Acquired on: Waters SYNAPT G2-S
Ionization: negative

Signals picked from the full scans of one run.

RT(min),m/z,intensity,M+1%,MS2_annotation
1.85,241.976,3.5e3,-,
1.85,173.082,3.5e3,-,
1.85,381.012,2.6e3,-,
1.85,393.138,2.4e3,-,
1.93,206.996,5.7e5,-,C6H7O6S-
1.93,274.002,2.7e5,-,4-Hydroxyhippuric acid sulfate; C9H9NO7S [M-H]-
1.93,227.996,5.2e4,8,C8H6NO5S-
1.93,377.143,3.2e4,17,
1.93,278.069,2.8e4,-,
1.93,232.975,2.5e4,10,
1.93,262.985,2.2e4,-,
1.93,357.081,1.8e4,20,
1.93,137.024,1.7e4,-,
1.93,230.012,9.3e3,-,
1.93,249.006,9.2e3,-,
1.93,153.019,8.1e3,-,
1.93,329.086,6.4e3,-,
1.93,148.040,6.4e3,-,
1.93,131.035,3.7e3,-,
1.93,365.106,3.0e3,-,
1.99,246.991,2.1e5,-,
1.99,324.071,1.8e5,-,
1.99,195.051,1.6e5,-,C7H7N4O3-
1.99,303.071,9.8e4,-,
1.99,167.034,5.3e4,-,
1.99,218.996,3.7e4,-,C7H7O6S-
1.99,343.065,2.4e4,14,
1.99,113.024,1.6e4,-,
1.99,227.103,1.6e4,-,
1.99,328.066,8.6e3,-,
1.99,340.068,7.5e3,-,
1.99,123.045,4.0e3,-,
1.99,389.106,3.6e3,-,
1.99,210.077,3.2e3,-,
1.99,401.107,3.0e3,-,
1.99,365.049,2.9e3,-,
1.99,153.056,2.8e3,-,
1.99,277.037,2.1e3,-,
1.99,187.060,1.9e3,-,
2.05,194.045,4.1e5,-,C9H8NO4-
2.05,375.128,4.0e5,14,
2.05,204.980,2.4e5,-,
2.05,150.055,1.2e5,-,
2.05,361.149,9.5e4,15,
2.05,230.996,8.1e4,-,
2.05,125.024,2.8e4,-,
2.05,284.123,2.5e4,-,
2.05,258.991,1.9e4,-,
2.05,111.008,1.6e4,-,
2.05,341.086,1.1e4,-,
2.05,151.040,1.1e4,-,
2.05,224.056,9.0e3,-,
2.05,413.106,8.4e3,-,
2.05,529.115,5.7e3,-,
2.05,291.016,4.3e3,-,
2.05,162.022,3.9e3,-,
2.05,343.101,3.9e3,-,
2.05,173.009,3.3e3,-,
2.05,292.084,2.2e3,-,
2.05,391.123,2.1e3,-,
2.05,399.091,2.1e3,-,
2.05,290.106,1.9e3,-,
2.05,417.138,1.8e3,-,
2.13,188.986,1.6e6,-,C6H5O5S-
2.13,300.017,4.0e5,-,
2.13,109.029,2.1e5,-,
2.13,121.029,1.9e5,-,
2.13,181.050,5.0e4,-,
2.13,305.032,2.6e4,-,
2.13,543.132,1.4e4,25,
2.13,415.159,1.2e4,-,
2.13,119.050,8.4e3,-,
2.13,393.079,6.3e3,-,
2.13,157.050,5.7e3,-,
2.13,137.061,4.6e3,-,
2.13,179.034,3.9e3,-,
2.13,387.128,3.7e3,-,
2.13,145.050,2.3e3,-,
2.13,447.185,2.0e3,-,
2.13,565.115,1.9e3,-,
2.13,387.090,1.9e3,-,
2.19,261.007,5.2e5,8,
2.19,273.007,2.4e5,-,C10H9O7S-
2.19,193.050,5.5e4,-,
2.19,247.028,1.8e4,-,
2.19,287.022,8.8e3,-,
2.19,211.061,8.7e3,-,
2.19,293.123,8.4e3,-,
2.19,277.001,8.0e3,-,
2.19,134.037,7.5e3,-,
2.19,199.097,7.5e3,-,
2.19,215.092,5.9e3,-,
2.19,303.144,5.7e3,-,
2.19,304.085,5.5e3,-,
2.19,401.144,5.4e3,-,
2.19,333.118,5.2e3,-,
2.19,415.122,4.9e3,-,
2.19,417.174,4.5e3,-,
2.19,405.175,4.4e3,-,
2.19,149.060,4.2e3,-,
2.19,419.153,2.4e3,-,
2.19,169.087,2.1e3,-,
2.27,172.991,7.0e5,-,C6H5O4S-
2.27,369.081,7.9e4,-,
2.27,369.027,2.5e4,-,
2.27,359.134,2.3e4,17,
2.27,357.118,2.2e4,19,
2.27,175.025,2.0e4,6,
2.27,363.164,1.3e4,-,
2.27,160.040,1.1e4,-,
2.27,252.087,8.3e3,-,
2.27,220.061,7.1e3,-,
2.27,259.118,5.1e3,-,
2.27,399.127,3.1e3,-,
2.27,385.112,3.1e3,-,
2.27,425.106,2.7e3,-,
2.27,423.148,2.4e3,-,
2.27,301.129,2.4e3,-,
2.27,429.136,2.4e3,-,
2.27,257.102,1.8e3,-,
2.33,212.002,3.6e6,-,
2.33,218.996,6.2e5,-,C7H7O6S-
2.33,275.022,2.2e5,-,
2.33,203.001,1.1e5,-,C7H7O5S-
2.33,245.012,8.3e4,-,
2.33,242.996,5.6e4,-,
2.33,371.097,5.4e4,16,
2.33,161.024,9.9e3,-,
2.33,163.040,9.7e3,-,
2.33,195.066,8.0e3,-,
2.33,383.097,4.9e3,-,
2.33,165.055,3.4e3,-,
2.33,355.102,2.5e3,-,
2.33,332.117,2.1e3,-,
2.41,178.051,1.8e6,8,C9H8NO3-
2.41,250.072,4.5e4,-,
2.41,383.044,3.8e4,-,
2.41,399.165,3.4e4,18,
2.41,289.039,1.8e4,-,
2.41,233.013,1.8e4,-,
2.41,403.159,1.0e4,22,
2.41,206.082,6.9e3,-,
2.41,128.035,6.7e3,-,
2.41,329.088,6.7e3,-,
2.41,311.077,6.3e3,-,
2.41,167.036,6.3e3,-,
2.41,295.129,6.1e3,-,
2.41,210.077,5.9e3,-,
2.41,135.045,5.3e3,-,
2.41,217.108,4.2e3,-,
2.41,405.211,4.1e3,-,
2.41,322.094,3.8e3,-,
2.41,241.107,3.5e3,-,
2.41,443.191,3.1e3,-,
2.41,197.130,2.7e3,-,
2.41,306.101,1.8e3,-,
2.47,287.023,7.7e5,-,
2.47,241.119,1.3e5,11,C11H17N2O4-
2.47,373.113,5.7e4,16,
2.47,207.066,4.3e4,-,C11H11O4-
2.47,401.181,2.3e4,19,
2.47,251.013,2.2e4,-,
2.47,335.134,1.7e4,-,
2.47,263.023,1.5e4,-,
2.47,395.095,1.1e4,18,
2.47,173.046,8.9e3,-,
2.47,361.113,4.7e3,16,
2.47,197.082,4.7e3,-,
2.47,525.123,4.7e3,-,
2.47,347.134,4.1e3,-,
2.47,331.102,2.9e3,-,
2.47,153.092,2.3e3,-,
2.53,415.031,6.0e4,15,C14H16NaO11S-
2.53,371.134,1.1e4,-,
2.53,403.196,7.9e3,-,
2.53,429.175,2.9e3,31,
2.53,213.077,2.9e3,-,
2.53,471.185,2.4e3,-,
2.61,367.103,6.2e4,18,C17H19O9-
2.61,259.028,2.3e4,-,
2.61,193.035,2.0e4,-,
2.61,242.013,9.0e3,-,
2.61,257.012,7.1e3,-,
2.61,215.092,6.9e3,-,
2.61,455.154,4.8e3,-,
2.61,177.056,3.2e3,-,
2.61,285.134,3.2e3,-,
2.61,137.061,2.9e3,-,
2.67,201.113,6.2e4,-,C10H17O4-
2.67,341.123,2.0e4,-,
2.67,130.087,1.6e4,-,
2.67,343.139,1.4e4,-,
2.67,193.048,1.1e4,-,
2.67,379.102,1.1e4,-,
2.67,269.100,6.1e3,-,
2.67,225.113,5.1e3,-,
2.67,237.074,3.7e3,-,
2.67,171.102,2.7e3,-,
2.67,348.139,2.2e3,-,
2.67,465.196,2.0e3,-,
2.67,369.117,1.8e3,-,
2.75,203.002,2.2e5,-,C7H7O5S-
2.75,345.154,1.3e5,-,
2.75,350.087,9.1e4,-,
2.75,217.108,3.6e4,-,
2.75,123.045,2.4e4,-,
2.75,239.090,8.7e3,-,
2.75,413.142,8.0e3,-,
2.75,349.148,7.4e3,-,
2.75,183.066,6.4e3,-,
2.75,372.069,4.5e3,-,
2.75,421.169,4.3e3,-,
2.75,469.133,3.7e3,-,
2.75,387.128,3.2e3,-,
2.75,507.207,3.2e3,-,
2.75,333.119,3.0e3,-,
2.75,419.191,2.1e3,-,
2.75,308.117,1.8e3,-,
2.81,427.196,4.1e4,22,
2.81,243.124,1.9e4,16,C12H19O5-
2.81,363.129,1.3e4,-,
2.81,264.087,8.4e3,-,
2.81,265.105,6.1e3,-,
2.81,385.111,3.9e3,-,
2.81,495.182,3.7e3,-,
2.81,445.206,3.5e3,-,
2.81,164.071,3.3e3,-,
2.81,467.152,2.2e3,-,
2.89,187.007,5.6e6,9,
2.89,107.050,4.4e5,-,C7H7O-
2.89,173.082,6.9e3,-,
2.95,495.221,7.4e4,-,
2.95,273.007,2.5e4,-,C10H9O7S-
2.95,194.046,1.6e4,-,
2.95,193.050,6.9e3,-,
2.95,397.149,3.7e3,-,
2.95,225.076,2.0e3,-,
3.01,203.002,7.9e4,-,C7H7O5S-
3.01,373.113,2.3e4,-,
3.01,557.059,2.1e4,27,C22H21O15S-
3.01,123.045,1.0e4,-,
3.01,395.094,9.9e3,-,
3.01,579.041,6.5e3,-,
3.01,259.118,4.6e3,-,
3.01,218.997,3.6e3,-,
3.01,195.065,3.2e3,-,
3.01,227.129,3.2e3,-,
3.01,325.095,2.6e3,-,
3.09,375.129,5.2e4,17,
3.09,401.142,3.2e4,18,
3.09,255.135,2.7e4,-,
3.09,397.110,1.3e4,-,
3.09,368.080,8.2e3,-,
3.09,145.062,8.0e3,-,
3.09,401.180,6.2e3,18,
3.09,403.196,5.8e3,-,
3.09,429.211,5.2e3,21,
3.09,447.222,4.5e3,29,
3.09,199.097,3.8e3,-,
3.09,383.097,3.2e3,-,
3.09,281.113,2.9e3,-,
3.09,181.992,2.7e3,-,
3.09,221.080,2.4e3,-,
3.09,233.012,2.3e3,-,
3.09,287.149,2.1e3,-,
3.15,185.082,6.4e4,-,
3.15,207.064,2.9e4,-,
3.15,283.028,1.9e4,-,
3.15,165.055,8.7e3,-,
3.15,141.092,5.8e3,-,
3.15,403.159,5.6e3,-,
3.15,343.139,4.7e3,-,
3.15,431.227,4.0e3,-,
3.15,445.170,4.0e3,20,
3.15,203.071,2.8e3,-,
3.15,445.207,2.7e3,-,
3.15,331.138,2.4e3,-,
3.15,171.103,1.9e3,-,
3.15,333.153,1.9e3,-,
3.23,219.123,1.9e4,-,
3.23,212.002,1.1e4,9,C8H6NO4S-
3.23,239.090,9.6e3,-,
3.23,478.171,8.2e3,-,
3.23,349.149,6.4e3,-,
3.23,497.237,6.4e3,-,
3.23,357.119,5.5e3,-,
3.23,335.171,3.0e3,-,
3.23,381.118,2.5e3,-,
3.23,181.088,2.3e3,-,
3.23,371.132,1.9e3,-,
3.28,264.087,1.3e4,-,
3.28,341.123,3.5e3,-,
3.28,321.155,3.4e3,-,
3.28,429.137,3.2e3,12,
3.28,185.118,1.9e3,-,
3.28,249.076,1.8e3,-,
3.28,297.043,1.8e3,-,
3.36,439.159,5.8e4,19,
3.36,267.134,1.0e4,10,
3.36,383.132,7.4e3,16,
3.36,461.141,5.5e3,24,
3.36,259.027,4.2e3,-,
3.36,285.132,2.6e3,-,
3.36,495.220,2.0e3,-,
3.42,481.130,5.0e3,-,
3.42,405.174,3.6e3,-,
3.48,245.048,1.3e5,-,C10H13O5S-
3.48,313.092,1.7e4,-,
3.48,361.149,1.5e4,17,
3.48,453.174,5.1e3,-,
3.48,449.201,4.4e3,-,
3.48,313.164,3.2e3,-,
3.48,303.107,2.8e3,-,
3.48,253.106,2.7e3,-,
3.48,313.036,2.7e3,-,
3.48,371.096,1.8e3,-,
3.56,215.001,1.3e5,-,C8H7O5S-
3.56,135.045,3.3e4,-,
3.56,197.082,3.2e4,-,
3.56,248.095,2.4e4,-,
3.56,219.064,2.2e4,-,
3.56,153.092,9.9e3,-,
3.56,425.180,5.0e3,23,
3.56,385.185,4.9e3,-,
3.56,269.139,4.9e3,-,
3.56,385.149,4.2e3,-,
3.56,141.092,4.1e3,-,
3.56,258.134,3.3e3,-,
3.56,287.051,2.8e3,-,
3.62,387.201,7.8e3,-,
3.62,245.139,3.0e3,-,
3.70,257.150,5.0e4,-,
3.70,243.123,1.2e4,-,
3.70,207.063,8.4e3,-,
3.70,265.105,4.9e3,-,
3.70,273.007,3.8e3,-,
3.76,343.139,7.7e3,15,
3.76,401.179,3.7e3,-,
3.76,193.051,3.0e3,-,
3.83,459.151,4.3e4,23,
3.83,385.169,2.7e4,-,
3.83,481.133,1.6e4,-,
3.83,144.046,9.5e3,-,
3.83,283.119,4.7e3,-,
3.83,335.135,3.7e3,-,
3.83,229.145,3.3e3,-,
3.83,447.223,3.0e3,-,
3.83,222.974,2.7e3,-,
3.89,229.018,1.9e4,-,
3.89,119.051,1.1e4,-,
3.89,449.201,6.3e3,24,
3.89,241.108,5.7e3,-,
3.89,263.090,4.2e3,-,
3.89,377.145,3.7e3,16,
3.89,197.119,3.3e3,-,
3.89,473.129,2.2e3,-,
3.89,453.140,2.0e3,28,
3.95,359.135,6.3e4,15,
3.95,183.103,3.6e4,-,
3.95,175.025,2.5e4,6,
3.95,427.122,2.5e4,-,
3.95,363.166,1.1e4,-,
3.95,113.025,1.1e4,5,
3.95,457.134,6.4e3,22,
3.95,495.110,4.1e3,-,
3.95,479.117,2.5e3,-,
3.95,245.140,2.2e3,-,
3.95,431.154,2.0e3,-,
4.03,217.018,2.9e5,8,C8H9O5S-
4.03,137.061,2.4e4,9,
4.03,387.074,2.7e3,-,
4.03,273.043,2.4e3,-,
4.09,447.093,1.0e5,-,C21H19O11-
4.09,469.074,3.4e4,-,
4.09,383.170,7.5e3,-,
4.09,401.180,6.0e3,-,
4.09,343.085,2.0e3,-,
4.09,451.157,1.9e3,-,
4.17,399.128,2.9e3,18,
4.23,209.079,1.6e4,-,
4.23,447.186,6.6e3,-,
4.23,125.097,5.9e3,-,
4.23,277.066,2.9e3,-,
4.23,469.169,2.4e3,-,
4.23,481.242,2.3e3,23,
4.23,539.247,2.1e3,42,
4.31,485.164,6.1e4,21,
4.31,187.097,3.1e4,11,C9H15O4-
4.31,259.027,2.1e4,-,
4.31,507.145,1.5e4,-,
4.31,427.195,4.5e3,23,
4.31,425.143,2.8e3,-,
4.31,433.205,2.7e3,-,
4.31,179.071,2.5e3,-,
4.36,370.131,6.0e3,-,
4.36,445.187,3.3e3,-,
4.36,411.200,3.2e3,25,
4.36,431.190,3.2e3,-,
4.36,497.236,3.1e3,-,
4.42,373.148,4.5e3,14,
